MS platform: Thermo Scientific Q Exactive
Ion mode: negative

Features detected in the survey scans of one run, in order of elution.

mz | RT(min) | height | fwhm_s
119.976 | 6.22 | 1.0e5 | 13
101.981 | 6.22 | 8.9e4 | 8
368.977 | 6.22 | 6.8e4 | 15
158.939 | 6.23 | 3.3e5 | 15
173.118 | 6.23 | 3.3e4 | 28
220.996 | 6.24 | 7.6e4 | 23
117.929 | 6.24 | 7.5e4 | 11
164.042 | 6.24 | 6.9e4 | 22
164.984 | 6.24 | 5.3e4 | 23
142.925 | 6.24 | 4.5e4 | 15
159.887 | 6.25 | 1.6e5 | 9
183.005 | 6.25 | 4.7e4 | 46
87.020 | 6.25 | 4.7e4 | 47
130.931 | 6.25 | 4.5e4 | 27
246.981 | 6.26 | 1.7e5 | 55
253.086 | 6.26 | 1.1e5 | 13
314.946 | 6.26 | 9.8e4 | 25
193.065 | 6.26 | 9.7e4 | 11
135.971 | 6.26 | 8.9e4 | 18
161.884 | 6.26 | 3.6e4 | 9
88.004 | 6.27 | 2.4e5 | 14
124.984 | 6.27 | 1.2e5 | 7
236.971 | 6.27 | 6.8e4 | 25
161.936 | 6.27 | 4.8e4 | 12
204.970 | 6.27 | 4.2e4 | 11
121.072 | 6.27 | 3.2e4 | 82
196.025 | 6.27 | 3.1e4 | 13
310.935 | 6.27 | 3.1e4 | 11
148.906 | 6.28 | 1.6e5 | 4
141.033 | 6.28 | 5.9e4 | 4
191.020 | 6.28 | 5.2e4 | 15
418.326 | 6.28 | 3.7e4 | 23
144.975 | 6.28 | 3.2e4 | 6
158.989 | 6.29 | 1.4e5 | 29
159.939 | 6.29 | 1.2e5 | 14
83.001 | 6.29 | 3.5e4 | 6
141.895 | 6.29 | 3.2e4 | 15
127.040 | 6.30 | 1.3e5 | 54
286.974 | 6.30 | 7.6e4 | 50
164.072 | 6.30 | 7.5e4 | 39
141.041 | 6.30 | 6.1e4 | 14
135.030 | 6.30 | 5.6e4 | 15
90.028 | 6.30 | 4.7e4 | 22
163.061 | 6.30 | 3.2e4 | 20
140.962 | 6.31 | 1.6e5 | 4
352.946 | 6.31 | 4.5e4 | 28
191.093 | 6.31 | 4.3e4 | 15
217.108 | 6.32 | 6.2e4 | 11
159.030 | 6.32 | 3.9e4 | 11
83.050 | 6.32 | 3.1e4 | 12
177.077 | 6.33 | 1.3e5 | 14
213.015 | 6.33 | 6.5e4 | 18
219.007 | 6.33 | 4.7e4 | 21
146.059 | 6.33 | 4.6e4 | 14
139.015 | 6.33 | 3.2e4 | 22
145.006 | 6.34 | 5.8e4 | 5
94.972 | 6.34 | 4.1e4 | 45
101.072 | 6.34 | 3.1e4 | 14
169.051 | 6.35 | 3.3e4 | 162
161.082 | 6.36 | 7.7e4 | 16
145.117 | 6.36 | 6.7e4 | 6
291.145 | 6.36 | 4.6e4 | 17
391.071 | 6.36 | 3.3e4 | 16
204.970 | 6.37 | 5.9e4 | 11
124.052 | 6.37 | 5.9e4 | 43
331.050 | 6.37 | 5.0e4 | 15
313.113 | 6.37 | 3.5e4 | 12
153.031 | 6.37 | 3.4e4 | 20
147.066 | 6.38 | 9.2e4 | 14
145.006 | 6.38 | 7.0e4 | 11
112.923 | 6.38 | 3.8e4 | 18
126.020 | 6.39 | 3.8e4 | 17
230.039 | 6.40 | 1.6e5 | 17
116.035 | 6.40 | 1.1e5 | 26
203.093 | 6.40 | 6.9e4 | 34
125.036 | 6.40 | 4.3e4 | 21
144.028 | 6.40 | 4.1e4 | 21
158.911 | 6.40 | 3.6e4 | 18
289.039 | 6.40 | 3.3e4 | 17
99.926 | 6.41 | 2.7e5 | 20
174.992 | 6.41 | 2.2e5 | 25
138.860 | 6.41 | 1.0e5 | 16
249.047 | 6.41 | 7.3e4 | 17
130.051 | 6.41 | 6.5e4 | 18
245.845 | 6.41 | 6.1e4 | 17
117.060 | 6.41 | 5.6e4 | 4
123.946 | 6.41 | 5.6e4 | 4
112.999 | 6.41 | 4.5e4 | 25
257.140 | 6.41 | 3.4e4 | 21
197.082 | 6.41 | 3.3e4 | 29
159.066 | 6.42 | 2.6e5 | 51
143.915 | 6.42 | 2.3e5 | 17
309.068 | 6.42 | 8.6e4 | 15
167.044 | 6.42 | 6.3e4 | 15
235.974 | 6.42 | 4.3e4 | 29
149.046 | 6.42 | 3.9e4 | 18
181.917 | 6.42 | 3.8e4 | 21
161.885 | 6.42 | 3.1e4 | 2
182.921 | 6.43 | 2.8e5 | 11
143.046 | 6.43 | 1.5e5 | 12
202.026 | 6.43 | 1.4e5 | 25
175.061 | 6.43 | 1.2e5 | 97
139.897 | 6.43 | 7.9e4 | 22
164.035 | 6.43 | 4.7e4 | 15
203.930 | 6.43 | 3.5e4 | 12
86.025 | 6.43 | 3.4e4 | 12
234.976 | 6.44 | 1.8e5 | 30
184.919 | 6.44 | 1.3e5 | 12
215.092 | 6.44 | 1.2e5 | 166
179.919 | 6.44 | 9.5e4 | 15
103.957 | 6.46 | 3.0e5 | 66
99.009 | 6.46 | 1.7e5 | 17
136.862 | 6.46 | 1.7e5 | 18
157.871 | 6.46 | 1.2e5 | 12
159.869 | 6.46 | 8.4e4 | 13
256.996 | 6.46 | 4.5e4 | 27
203.030 | 6.46 | 3.7e4 | 6
100.926 | 6.46 | 3.3e4 | 17
186.038 | 6.46 | 3.5e5 | 19
232.975 | 6.46 | 5.9e4 | 24
102.020 | 6.46 | 5.5e4 | 20
272.086 | 6.46 | 5.4e4 | 10
268.041 | 6.46 | 5.3e4 | 14
104.069 | 6.46 | 4.4e4 | 13
120.038 | 6.46 | 3.8e4 | 19
157.872 | 6.47 | 2.0e5 | 14
105.039 | 6.47 | 1.1e5 | 19
208.020 | 6.47 | 3.1e4 | 20
116.979 | 6.48 | 7.0e4 | 5
124.007 | 6.48 | 6.9e4 | 8
290.024 | 6.48 | 4.1e4 | 8
104.001 | 6.49 | 4.5e4 | 19
246.005 | 6.49 | 3.5e4 | 6
152.986 | 6.50 | 6.4e4 | 7
117.061 | 6.50 | 3.6e4 | 5
201.113 | 6.52 | 7.6e4 | 11
181.014 | 6.52 | 5.8e4 | 10
134.866 | 6.53 | 2.3e5 | 21
147.030 | 6.54 | 3.5e5 | 18
189.013 | 6.55 | 1.7e5 | 19
140.964 | 6.56 | 2.9e5 | 3
141.071 | 6.56 | 2.8e5 | 2
166.996 | 6.56 | 7.9e4 | 7
100.041 | 6.56 | 3.9e4 | 16
227.937 | 6.57 | 2.3e5 | 6
231.060 | 6.57 | 6.9e4 | 11
144.030 | 6.57 | 5.7e4 | 9
202.072 | 6.57 | 4.0e4 | 7
140.036 | 6.59 | 1.6e5 | 6
96.046 | 6.59 | 8.6e4 | 7
134.895 | 6.59 | 3.3e4 | 24
184.025 | 6.60 | 8.4e4 | 5
212.093 | 6.60 | 5.4e4 | 10
248.999 | 6.60 | 5.4e4 | 6
229.108 | 6.60 | 3.6e4 | 35
131.046 | 6.60 | 3.1e4 | 24
94.030 | 6.61 | 9.6e4 | 11
204.971 | 6.61 | 8.9e4 | 56
182.010 | 6.61 | 7.1e4 | 8
188.018 | 6.61 | 3.6e4 | 14
187.098 | 6.65 | 2.0e5 | 12
83.049 | 6.65 | 5.6e4 | 30
179.038 | 6.66 | 1.6e5 | 23
173.082 | 6.66 | 9.0e4 | 50
270.942 | 6.67 | 4.1e4 | 31
166.023 | 6.68 | 3.4e4 | 19
140.963 | 6.69 | 3.4e5 | 3
145.971 | 6.69 | 3.4e4 | 28
144.976 | 6.71 | 3.3e4 | 18
118.014 | 6.72 | 6.1e4 | 5
71.014 | 6.73 | 2.4e5 | 10
348.087 | 6.73 | 7.0e4 | 7
171.006 | 6.73 | 3.2e4 | 16
187.109 | 6.74 | 3.4e4 | 5
398.120 | 6.76 | 8.5e4 | 12
175.092 | 6.78 | 3.6e4 | 14
317.120 | 6.79 | 2.0e5 | 13
219.087 | 6.79 | 7.3e4 | 25
159.939 | 6.79 | 4.4e4 | 15
253.010 | 6.80 | 3.4e4 | 13
160.935 | 6.82 | 9.6e4 | 24
187.061 | 6.83 | 9.0e4 | 50
256.092 | 6.84 | 6.6e4 | 13
125.946 | 6.84 | 3.6e4 | 8
83.050 | 6.84 | 3.5e4 | 5
187.109 | 6.88 | 6.6e4 | 8
189.077 | 6.88 | 5.7e4 | 85
273.053 | 6.90 | 2.0e5 | 7
207.081 | 6.91 | 1.1e5 | 7
355.056 | 6.91 | 4.9e4 | 8
217.072 | 6.93 | 5.7e4 | 19
141.071 | 6.94 | 3.5e5 | 7
123.946 | 6.94 | 8.6e4 | 11
133.063 | 6.94 | 7.2e4 | 8
125.945 | 6.94 | 6.4e4 | 13
312.172 | 6.94 | 3.1e4 | 49
137.905 | 6.95 | 3.9e4 | 57
187.109 | 6.96 | 3.7e4 | 4
140.963 | 6.97 | 3.6e5 | 6
140.963 | 7.01 | 3.5e5 | 2
205.072 | 7.01 | 1.3e5 | 48
132.965 | 7.01 | 7.4e4 | 9
83.001 | 7.01 | 5.4e4 | 41
104.021 | 7.02 | 1.7e5 | 103
164.984 | 7.02 | 3.6e4 | 68
320.092 | 7.03 | 2.3e5 | 10
296.052 | 7.03 | 1.1e5 | 13
664.117 | 7.03 | 3.3e4 | 10
141.071 | 7.05 | 3.5e5 | 9
123.946 | 7.05 | 9.9e4 | 5
178.815 | 7.05 | 5.5e4 | 42
318.034 | 7.05 | 3.1e4 | 11
347.103 | 7.06 | 2.5e5 | 12
165.038 | 7.06 | 7.3e4 | 96
150.921 | 7.07 | 1.4e5 | 44
215.052 | 7.07 | 1.4e5 | 16
249.841 | 7.07 | 3.1e4 | 31
402.134 | 7.08 | 1.5e5 | 16
144.067 | 7.08 | 1.4e5 | 7
152.919 | 7.08 | 6.9e4 | 42
170.046 | 7.08 | 5.5e4 | 7
140.964 | 7.09 | 3.5e5 | 5
245.845 | 7.09 | 8.8e4 | 32
132.966 | 7.09 | 5.4e4 | 7
83.001 | 7.09 | 4.8e4 | 7
145.990 | 7.09 | 3.8e4 | 7
348.107 | 7.09 | 3.6e4 | 11
162.049 | 7.09 | 3.2e4 | 27
123.859 | 7.10 | 9.4e4 | 5
236.879 | 7.10 | 7.8e4 | 42
238.877 | 7.10 | 7.5e4 | 36
125.855 | 7.10 | 7.4e4 | 7
116.979 | 7.10 | 4.6e4 | 6
124.899 | 7.10 | 3.3e4 | 43
156.998 | 7.11 | 7.1e4 | 112
176.817 | 7.11 | 4.5e4 | 43
141.071 | 7.13 | 3.4e5 | 5
173.956 | 7.13 | 2.9e5 | 75
341.109 | 7.13 | 2.9e5 | 15
224.804 | 7.13 | 2.4e5 | 47
404.105 | 7.13 | 9.8e4 | 14
403.135 | 7.13 | 3.2e4 | 16
226.802 | 7.17 | 1.2e5 | 44
123.858 | 7.17 | 1.1e5 | 8
122.025 | 7.17 | 8.7e4 | 42
125.854 | 7.17 | 7.8e4 | 8
318.077 | 7.17 | 3.7e4 | 11
140.964 | 7.18 | 3.2e5 | 4
247.843 | 7.18 | 8.6e4 | 30
123.947 | 7.18 | 6.9e4 | 4
182.922 | 7.18 | 4.8e4 | 12
125.025 | 7.18 | 3.1e4 | 32
141.071 | 7.19 | 3.3e5 | 2
193.035 | 7.19 | 2.9e5 | 13
166.015 | 7.19 | 1.8e5 | 34
242.052 | 7.19 | 5.2e4 | 16
483.133 | 7.19 | 4.6e4 | 16
164.042 | 7.19 | 3.7e4 | 82
342.112 | 7.19 | 3.4e4 | 16
134.866 | 7.20 | 2.6e5 | 34
99.009 | 7.20 | 2.0e5 | 9
172.961 | 7.20 | 3.2e4 | 44
283.029 | 7.20 | 3.1e4 | 19
227.794 | 7.21 | 4.3e4 | 26
249.055 | 7.21 | 3.2e4 | 8
140.963 | 7.22 | 3.3e5 | 11
212.093 | 7.22 | 1.0e5 | 8
228.799 | 7.22 | 3.2e4 | 40
129.020 | 7.23 | 3.2e5 | 54
221.801 | 7.25 | 3.2e5 | 30
157.872 | 7.29 | 1.3e5 | 44
784.150 | 7.29 | 3.1e4 | 8
123.858 | 7.30 | 9.9e4 | 4
116.935 | 7.33 | 3.5e5 | 64
141.071 | 7.33 | 3.3e5 | 3
225.796 | 7.33 | 1.7e5 | 29
123.946 | 7.33 | 1.1e5 | 16
125.945 | 7.33 | 8.2e4 | 11
157.871 | 7.33 | 7.8e4 | 41
394.136 | 7.33 | 3.2e4 | 8
332.034 | 7.35 | 5.5e4 | 24
83.001 | 7.35 | 4.3e4 | 6
212.835 | 7.36 | 3.1e5 | 35
186.104 | 7.36 | 1.7e5 | 410
217.836 | 7.36 | 1.3e5 | 39
216.830 | 7.36 | 8.3e4 | 32
159.869 | 7.36 | 5.3e4 | 50
143.035 | 7.36 | 4.6e4 | 104
141.071 | 7.37 | 3.0e5 | 4
214.833 | 7.37 | 2.8e5 | 33
125.945 | 7.37 | 8.2e4 | 8
167.852 | 7.37 | 8.0e4 | 45
171.848 | 7.37 | 3.5e4 | 44
105.046 | 7.39 | 3.1e4 | 93
169.850 | 7.42 | 1.1e5 | 44
87.045 | 7.42 | 9.2e4 | 71
141.071 | 7.43 | 3.0e5 | 5
182.010 | 7.43 | 5.4e4 | 12
250.031 | 7.44 | 2.5e5 | 23
145.990 | 7.44 | 1.7e5 | 4
359.045 | 7.44 | 8.3e4 | 13
123.858 | 7.45 | 1.0e5 | 10
125.855 | 7.45 | 7.8e4 | 10
231.023 | 7.46 | 2.2e5 | 12
122.033 | 7.46 | 2.0e5 | 181
157.123 | 7.46 | 1.8e5 | 148
244.014 | 7.46 | 3.6e4 | 17
288.120 | 7.47 | 1.9e5 | 11
519.075 | 7.47 | 6.0e4 | 13
290.024 | 7.47 | 5.7e4 | 21
100.041 | 7.47 | 3.7e4 | 16
315.081 | 7.48 | 2.0e5 | 8
337.063 | 7.48 | 1.1e5 | 9
147.043 | 7.48 | 8.0e4 | 8
206.942 | 7.48 | 3.3e4 | 88
140.963 | 7.49 | 3.2e5 | 13
209.041 | 7.49 | 3.8e4 | 9
120.987 | 7.49 | 3.1e4 | 18
228.049 | 7.50 | 2.3e5 | 17
123.947 | 7.50 | 6.6e4 | 4
475.112 | 7.50 | 6.0e4 | 9
125.946 | 7.50 | 5.2e4 | 4
185.155 | 7.50 | 3.8e4 | 114
271.228 | 7.50 | 3.3e4 | 94
133.064 | 7.51 | 1.4e5 | 4
103.060 | 7.51 | 9.8e4 | 11
497.094 | 7.51 | 8.8e4 | 11
306.251 | 7.51 | 5.3e4 | 4
159.030 | 7.51 | 3.7e4 | 56
83.050 | 7.51 | 3.6e4 | 5
140.963 | 7.52 | 3.1e5 | 2
144.030 | 7.52 | 4.1e4 | 20
132.965 | 7.53 | 2.2e5 | 5
305.905 | 7.53 | 8.8e4 | 9
664.118 | 7.55 | 8.2e4 | 9
203.056 | 7.55 | 6.9e4 | 25
98.056 | 7.55 | 6.5e4 | 7
141.071 | 7.56 | 3.1e5 | 5
243.010 | 7.56 | 7.4e4 | 528
173.057 | 7.56 | 6.0e4 | 10
133.063 | 7.57 | 3.5e5 | 4
344.033 | 7.57 | 4.5e4 | 14
288.109 | 7.57 | 3.4e4 | 8
321.087 | 7.59 | 1.6e5 | 24
116.007 | 7.59 | 8.0e4 | 17
307.075 | 7.59 | 7.7e4 | 18
145.990 | 7.59 | 3.9e4 | 5
97.994 | 7.59 | 3.2e4 | 5
272.089 | 7.60 | 2.5e5 | 16
236.988 | 7.60 | 1.7e5 | 11
143.108 | 7.60 | 1.4e5 | 145
304.061 | 7.60 | 1.4e5 | 15
410.062 | 7.60 | 9.9e4 | 18
613.160 | 7.60 | 6.9e4 | 11
288.066 | 7.60 | 5.7e4 | 14
305.045 | 7.60 | 5.6e4 | 14
159.011 | 7.60 | 4.9e4 | 13
247.119 | 7.60 | 3.5e4 | 84
71.014 | 7.61 | 2.6e5 | 18
635.142 | 7.61 | 7.5e4 | 11
307.074 | 7.61 | 7.2e4 | 16
335.171 | 7.61 | 3.4e4 | 35
95.952 | 7.62 | 1.0e5 | 23
118.014 | 7.62 | 7.8e4 | 9
254.078 | 7.62 | 3.4e4 | 19
213.186 | 7.62 | 3.2e4 | 72
141.071 | 7.63 | 3.1e5 | 6
100.004 | 7.63 | 9.0e4 | 33
279.035 | 7.63 | 7.3e4 | 13
657.124 | 7.63 | 5.4e4 | 14
217.992 | 7.63 | 3.2e4 | 12
121.072 | 7.63 | 3.1e4 | 83
79.957 | 7.64 | 1.4e5 | 37
72.993 | 7.64 | 1.3e5 | 20
305.056 | 7.64 | 3.9e4 | 14
413.124 | 7.65 | 5.0e4 | 9
224.068 | 7.65 | 4.5e4 | 15
235.992 | 7.65 | 4.2e4 | 14
133.033 | 7.65 | 4.1e4 | 6
350.041 | 7.66 | 1.8e5 | 20
679.107 | 7.66 | 5.5e4 | 12
372.022 | 7.66 | 4.8e4 | 25
105.038 | 7.66 | 4.1e4 | 135
330.054 | 7.66 | 3.9e4 | 21
309.040 | 7.66 | 3.5e4 | 15
206.058 | 7.67 | 4.2e4 | 8
105.961 | 7.67 | 4.0e4 | 148
125.950 | 7.67 | 3.5e4 | 26
301.217 | 7.67 | 3.1e4 | 142
132.965 | 7.68 | 3.4e5 | 5
179.038 | 7.68 | 1.7e5 | 74
432.044 | 7.68 | 6.4e4 | 24
83.001 | 7.68 | 5.0e4 | 8
111.947 | 7.69 | 4.0e4 | 25
413.170 | 7.69 | 4.0e4 | 20
135.040 | 7.69 | 3.7e4 | 23
410.564 | 7.70 | 4.7e4 | 11
133.033 | 7.71 | 5.8e4 | 13
88.040 | 7.72 | 1.4e5 | 28
247.971 | 7.72 | 4.4e4 | 19
